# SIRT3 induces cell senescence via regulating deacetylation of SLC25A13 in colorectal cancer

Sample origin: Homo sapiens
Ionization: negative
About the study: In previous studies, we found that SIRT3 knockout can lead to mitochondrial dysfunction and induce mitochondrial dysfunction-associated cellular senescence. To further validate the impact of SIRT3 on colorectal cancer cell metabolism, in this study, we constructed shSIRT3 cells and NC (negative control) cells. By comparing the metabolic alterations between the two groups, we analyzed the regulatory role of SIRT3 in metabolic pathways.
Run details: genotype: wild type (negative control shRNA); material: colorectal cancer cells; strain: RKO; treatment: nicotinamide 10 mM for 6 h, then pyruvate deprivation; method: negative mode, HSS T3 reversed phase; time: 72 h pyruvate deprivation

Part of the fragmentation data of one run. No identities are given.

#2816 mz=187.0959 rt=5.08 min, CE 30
61.987=132
99.924=302
115.919=163
116.927=101
125.095=999
125.871=208
141.866=536
157.861=157
159.877=359
187.096=750

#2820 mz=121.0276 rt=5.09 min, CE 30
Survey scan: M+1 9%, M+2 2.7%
61.986=8
66.033=11
93.033=10
94.028=179
108.020=11
121.028=999

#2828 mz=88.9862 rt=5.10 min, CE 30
59.012=40
59.983=27
60.991=999
65.059=27
71.012=100
87.007=104
88.986=605

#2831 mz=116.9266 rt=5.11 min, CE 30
59.012=11
71.048=8
72.007=16
73.028=237
74.023=22
74.031=9
99.007=27
99.924=142
100.924=17
116.927=999

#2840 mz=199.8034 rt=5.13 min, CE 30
88.986=37
103.918=131
110.968=76
124.889=35
143.908=41
156.065=34
156.101=28
162.837=653
164.834=577
199.803=999

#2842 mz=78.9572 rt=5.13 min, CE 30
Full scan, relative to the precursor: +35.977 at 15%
63.961=30
68.683=24
70.103=5
78.957=999

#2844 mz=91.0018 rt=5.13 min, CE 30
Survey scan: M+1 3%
62.995=945
65.013=999

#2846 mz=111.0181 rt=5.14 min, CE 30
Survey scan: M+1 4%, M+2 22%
66.942=6
67.017=10
68.012=8
99.048=7
104.010=7
111.018=999

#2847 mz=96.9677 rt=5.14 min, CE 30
78.957=999
96.968=176

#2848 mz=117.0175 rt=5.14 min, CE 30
59.012=53
71.048=30
72.007=53
73.028=999
74.023=98
74.031=35
99.007=91
99.924=407
100.924=58
117.017=213

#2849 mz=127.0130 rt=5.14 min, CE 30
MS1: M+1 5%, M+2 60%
68.090=40
82.028=238
83.012=42
83.094=41
84.044=75
85.028=53
86.023=42
100.038=43
125.040=46
127.013=999

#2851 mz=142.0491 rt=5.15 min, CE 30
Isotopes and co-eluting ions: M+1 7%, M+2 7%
71.012=59
97.064=47
99.043=76
142.049=999

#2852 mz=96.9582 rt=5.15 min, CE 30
78.957=999
96.958=464

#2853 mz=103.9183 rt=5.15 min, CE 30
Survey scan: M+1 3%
59.012=49
71.032=9
72.991=147
74.023=13
75.007=140
87.924=20
103.918=999

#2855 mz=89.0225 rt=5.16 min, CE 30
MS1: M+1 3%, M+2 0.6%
60.991=247
71.012=27
87.007=14
89.023=999

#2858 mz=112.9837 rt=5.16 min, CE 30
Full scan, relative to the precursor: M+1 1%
55.061=20
68.994=999
69.033=236
85.028=166
86.022=21
112.984=78

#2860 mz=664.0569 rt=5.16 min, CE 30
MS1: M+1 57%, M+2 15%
78.957=105
158.923=61
214.933=69
230.952=164
232.943=76
237.019=89
314.997=229
358.987=999
359.992=202
542.056=134

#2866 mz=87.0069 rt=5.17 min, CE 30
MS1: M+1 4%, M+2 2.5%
59.012=38
62.094=15
65.419=20
69.236=72
69.312=18
87.007=999

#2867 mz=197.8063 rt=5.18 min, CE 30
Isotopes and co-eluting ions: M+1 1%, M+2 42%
61.987=41
103.918=225
122.892=86
123.900=40
141.911=121
153.899=28
160.840=342
162.837=854
169.906=55
197.806=999

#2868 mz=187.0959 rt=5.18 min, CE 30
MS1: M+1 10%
61.987=112
99.924=313
115.919=177
116.926=128
125.095=999
125.871=186
141.866=565
157.861=120
159.877=341
187.096=775

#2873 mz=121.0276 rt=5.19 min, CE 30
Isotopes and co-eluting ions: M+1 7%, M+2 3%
66.033=10
93.033=8
94.028=163
108.020=13
121.028=999

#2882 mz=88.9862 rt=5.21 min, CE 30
60.991=999
71.012=121
81.877=23
87.007=55
88.986=546

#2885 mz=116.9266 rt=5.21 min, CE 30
59.012=12
72.007=15
73.028=309
74.023=27
74.031=10
99.007=29
99.924=135
100.924=16
116.927=999

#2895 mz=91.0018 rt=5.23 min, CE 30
58.079=223
60.991=306
62.995=999
65.013=494

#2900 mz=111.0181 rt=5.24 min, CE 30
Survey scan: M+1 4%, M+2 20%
55.017=10
67.017=10
67.028=13
68.012=10
83.012=7
83.048=10
111.018=999

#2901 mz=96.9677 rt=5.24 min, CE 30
78.957=999
96.968=185

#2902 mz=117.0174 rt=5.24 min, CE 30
59.012=49
71.048=33
72.007=53
73.028=999
74.023=99
74.031=36
99.007=97
99.924=474
100.924=71
117.017=244

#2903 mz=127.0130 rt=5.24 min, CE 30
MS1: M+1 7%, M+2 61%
82.028=286
83.048=46
84.044=63
127.013=999

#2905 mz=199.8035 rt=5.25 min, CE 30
88.986=77
103.919=160
110.968=172
124.889=51
125.897=45
143.908=76
156.101=42
162.837=580
164.834=529
199.803=999

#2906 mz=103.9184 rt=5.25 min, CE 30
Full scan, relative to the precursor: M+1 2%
51.011=10
59.012=43
72.991=132
74.023=12
75.007=104
80.947=11
85.016=11
87.923=19
103.918=999

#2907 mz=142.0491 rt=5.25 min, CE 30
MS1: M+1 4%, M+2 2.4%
96.962=41
99.043=96
142.049=999

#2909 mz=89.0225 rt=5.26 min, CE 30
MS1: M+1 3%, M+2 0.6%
60.991=273
71.012=30
87.007=14
89.023=999

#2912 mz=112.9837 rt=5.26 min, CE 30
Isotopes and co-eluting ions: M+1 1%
68.994=999
69.033=259
71.012=32
85.028=143
112.984=36

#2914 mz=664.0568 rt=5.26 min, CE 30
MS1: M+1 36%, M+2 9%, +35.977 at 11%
78.957=63
214.933=69
230.952=147
232.944=76
237.019=76
314.997=249
358.987=999
359.992=195
542.056=78
664.055=51

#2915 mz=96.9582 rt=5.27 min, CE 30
78.957=999
96.958=493

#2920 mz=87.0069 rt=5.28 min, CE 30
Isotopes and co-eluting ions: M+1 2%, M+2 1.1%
59.012=70
60.353=14
64.773=13
69.234=45
69.238=27
70.929=16
72.503=14
77.168=14
78.431=16
87.007=999

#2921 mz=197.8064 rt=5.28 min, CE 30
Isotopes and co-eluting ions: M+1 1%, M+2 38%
61.987=39
103.918=208
122.892=60
123.900=46
141.911=100
153.898=29
160.840=301
162.837=816
169.905=33
197.806=999

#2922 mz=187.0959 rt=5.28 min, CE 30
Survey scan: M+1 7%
61.987=124
99.924=323
115.919=154
116.927=110
125.095=999
125.871=134
141.866=538
157.861=104
159.877=362
187.096=719

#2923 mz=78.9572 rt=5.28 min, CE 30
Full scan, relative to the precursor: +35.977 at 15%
63.961=38
69.113=29
78.957=999

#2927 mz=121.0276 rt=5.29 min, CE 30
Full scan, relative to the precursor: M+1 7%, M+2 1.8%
61.987=11
66.033=13
93.033=5
94.028=157
108.020=5
121.028=999

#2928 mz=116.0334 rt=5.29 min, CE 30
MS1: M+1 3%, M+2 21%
59.012=42
71.048=38
72.044=35
73.028=999
74.023=57
88.038=40
98.023=46
99.007=99
99.924=509
116.033=104

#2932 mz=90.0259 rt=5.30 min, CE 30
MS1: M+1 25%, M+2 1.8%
60.991=105
61.995=100
62.996=31
72.015=23
90.026=999

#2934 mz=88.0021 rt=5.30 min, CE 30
59.012=29
60.991=999
71.012=90

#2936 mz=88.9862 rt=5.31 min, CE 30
60.991=999
71.012=98
87.007=46
88.986=614

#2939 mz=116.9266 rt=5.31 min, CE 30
59.012=18
72.007=14
73.028=346
74.023=28
74.031=10
99.007=39
99.924=140
100.924=14
116.927=999

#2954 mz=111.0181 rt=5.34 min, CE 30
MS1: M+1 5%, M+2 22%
55.017=9
67.017=8
67.028=12
68.012=16
68.024=10
83.012=7
83.048=7
111.018=999

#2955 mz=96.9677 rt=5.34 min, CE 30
78.957=999
96.968=180

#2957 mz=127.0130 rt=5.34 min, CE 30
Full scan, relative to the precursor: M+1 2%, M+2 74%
82.028=309
84.043=70
86.023=96
101.895=60
127.013=999

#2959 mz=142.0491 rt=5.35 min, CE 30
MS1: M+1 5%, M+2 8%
99.043=111
100.038=50
113.022=49
142.049=999

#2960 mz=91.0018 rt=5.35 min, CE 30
60.991=570
62.996=844
65.013=795
69.936=999
79.904=381

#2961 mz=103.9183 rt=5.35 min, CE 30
59.012=50
72.007=14
72.991=135
75.007=137
87.923=21
103.918=999

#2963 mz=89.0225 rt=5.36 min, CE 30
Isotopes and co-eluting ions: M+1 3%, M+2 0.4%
59.012=12
60.991=276
71.012=35
87.007=7
89.023=999

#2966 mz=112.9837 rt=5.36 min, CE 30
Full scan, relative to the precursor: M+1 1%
57.033=24
68.994=999
69.033=237
71.012=26
85.028=218
95.950=22
112.984=30

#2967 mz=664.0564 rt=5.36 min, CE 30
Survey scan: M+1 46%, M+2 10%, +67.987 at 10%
214.933=70
228.950=46
230.952=160
232.944=73
237.019=82
281.009=44
314.997=275
358.987=999
359.992=212
664.057=59

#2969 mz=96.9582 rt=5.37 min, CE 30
78.957=999
96.958=477

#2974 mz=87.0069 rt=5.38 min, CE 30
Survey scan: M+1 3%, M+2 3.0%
59.012=40
69.382=78
69.386=22
79.916=17
87.007=999

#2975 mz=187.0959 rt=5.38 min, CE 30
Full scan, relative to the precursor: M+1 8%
61.987=60
97.064=58
99.924=311
115.919=167
116.927=108
125.095=999
125.871=85
141.866=310
159.877=227
187.096=882

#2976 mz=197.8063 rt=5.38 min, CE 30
61.986=75
103.918=599
122.892=198
123.900=94
141.911=251
153.898=79
160.840=334
162.837=913
169.905=116
197.806=999

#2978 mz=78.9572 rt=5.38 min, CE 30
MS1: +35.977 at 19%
63.961=33
69.645=10
78.957=999

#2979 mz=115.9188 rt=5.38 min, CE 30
59.012=41
71.048=37
72.044=46
73.028=999
74.023=52
88.038=40
98.023=47
99.007=94
99.924=456
115.919=527
